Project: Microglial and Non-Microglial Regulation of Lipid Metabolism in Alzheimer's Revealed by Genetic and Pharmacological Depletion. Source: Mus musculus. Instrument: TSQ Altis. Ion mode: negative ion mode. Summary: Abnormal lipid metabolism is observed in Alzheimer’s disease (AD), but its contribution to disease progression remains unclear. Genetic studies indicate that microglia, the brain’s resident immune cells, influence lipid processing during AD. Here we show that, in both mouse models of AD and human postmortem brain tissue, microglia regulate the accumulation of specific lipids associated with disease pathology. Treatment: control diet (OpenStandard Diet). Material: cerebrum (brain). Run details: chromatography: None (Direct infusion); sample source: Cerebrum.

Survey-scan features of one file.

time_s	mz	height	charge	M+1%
45	935.2	3.4e4	-	-
45	995.7	3.1e4	-	-
45	899.0	3.0e4	-	-
45	986.1	2.7e4	-	-
45	994.8	2.5e4	-	-
46	739.3	8.5e4	-	-
46	604.6	6.5e4	-	-
46	626.8	6.0e4	-	-
46	952.3	5.9e4	-	-
46	902.7	5.8e4	-	-
46	859.8	5.7e4	-	-
46	878.1	5.4e4	-	-
46	843.7	5.3e4	-	-
46	946.3	4.9e4	1	75
46	903.2	4.7e4	-	-
46	887.6	4.6e4	-	-
46	907.0	4.5e4	-	-
46	923.8	4.4e4	-	-
46	911.8	4.2e4	-	-
46	959.7	4.1e4	-	-
46	997.7	3.9e4	-	-
46	950.8	3.9e4	-	-
46	939.4	3.7e4	-	-
46	898.3	3.1e4	-	-
47	709.7	8.6e4	-	-
47	682.4	7.7e4	-	-
47	752.9	7.0e4	-	-
47	686.0	6.1e4	-	-
47	688.8	5.7e4	-	-
47	664.7	5.6e4	-	-
47	727.4	5.5e4	-	-
47	640.9	5.4e4	-	-
47	963.2	5.3e4	-	-
47	943.3	5.1e4	-	-
47	951.4	5.1e4	-	-
47	660.0	5.0e4	-	-
47	933.7	4.2e4	-	-
47	871.3	4.1e4	-	-
47	777.1	3.8e4	-	-
47	751.0	8.6e4	-	-
47	711.4	8.3e4	-	-
47	607.1	8.0e4	-	-
47	868.6	8.0e4	-	-
47	791.1	8.0e4	-	-
47	764.9	7.7e4	-	-
47	820.9	7.0e4	-	-
47	624.9	6.8e4	-	-
47	808.2	6.5e4	-	-
47	807.2	6.5e4	-	-
47	729.4	6.4e4	-	-
47	773.4	6.1e4	-	-
47	792.9	5.8e4	-	-
47	815.5	5.4e4	-	-
47	693.1	5.3e4	-	-
47	667.8	5.2e4	-	-
47	755.8	4.8e4	-	-
47	863.4	4.7e4	-	-
47	987.4	4.5e4	-	-
47	830.7	4.4e4	-	-
47	937.1	4.3e4	-	-
47	782.1	4.3e4	-	-
47	636.5	4.2e4	-	-
47	981.6	4.2e4	-	-
47	925.3	4.1e4	-	-
47	745.0	4.0e4	-	-
48	707.2	5.7e4	-	-
48	783.0	5.0e4	-	-
48	704.9	4.5e4	-	-
48	829.5	4.4e4	-	-
48	733.3	4.3e4	-	-
48	971.7	3.9e4	-	-
49	686.8	7.7e4	-	-
49	666.4	6.2e4	-	-
49	904.1	6.1e4	1	62
49	932.8	5.5e4	-	-
49	802.7	5.4e4	-	-
49	696.0	4.9e4	-	-
49	952.8	4.7e4	-	-
49	917.0	4.3e4	-	-
49	857.7	4.2e4	-	-
50	677.9	1.2e5	-	-
50	794.2	6.9e4	-	-
50	616.0	6.4e4	-	-
50	631.3	6.0e4	-	-
50	629.4	5.4e4	-	-
50	969.8	4.5e4	-	-
50	982.5	4.3e4	-	-
50	884.7	3.9e4	-	-
50	963.6	2.9e4	-	-
50	990.6	2.6e4	-	-
51	760.2	8.0e4	-	-
51	615.0	6.2e4	-	-
51	614.4	4.7e4	-	-
51	650.9	4.6e4	-	-
51	777.8	4.5e4	-	-
51	994.4	4.4e4	-	-
51	829.1	4.0e4	-	-
51	983.9	2.8e4	-	-
51	900.5	2.5e4	-	-
51	901.4	7.1e4	-	-
51	854.1	6.8e4	-	-
51	819.4	5.5e4	-	-
51	779.6	5.2e4	-	-
51	943.5	5.1e4	-	-
51	683.7	4.9e4	-	-
51	914.0	4.4e4	-	-
51	909.9	3.9e4	-	-
52	840.9	5.1e4	-	-
52	642.3	4.5e4	-	-
52	800.7	4.1e4	-	-
52	913.2	4.0e4	-	-
52	866.1	3.8e4	-	-
52	979.6	3.3e4	-	-
52	741.2	3.0e4	-	-
53	651.8	4.9e4	-	-
53	698.9	4.8e4	-	-
53	694.2	4.7e4	-	-
54	735.2	5.7e4	-	-
54	939.7	4.1e4	-	-
54	999.5	2.3e4	-	-
55	916.5	4.9e4	-	-
55	926.5	4.7e4	-	-
55	661.3	4.3e4	-	-
55	931.8	4.0e4	-	-
55	946.1	3.9e4	-	-
55	605.4	3.7e4	-	-
55	632.3	4.3e4	-	-
55	683.4	4.3e4	-	-
55	801.9	3.5e4	-	-
56	783.4	4.0e4	-	-
57	602.2	6.5e4	-	-
57	912.2	3.1e4	-	-
58	947.1	3.1e4	-	-
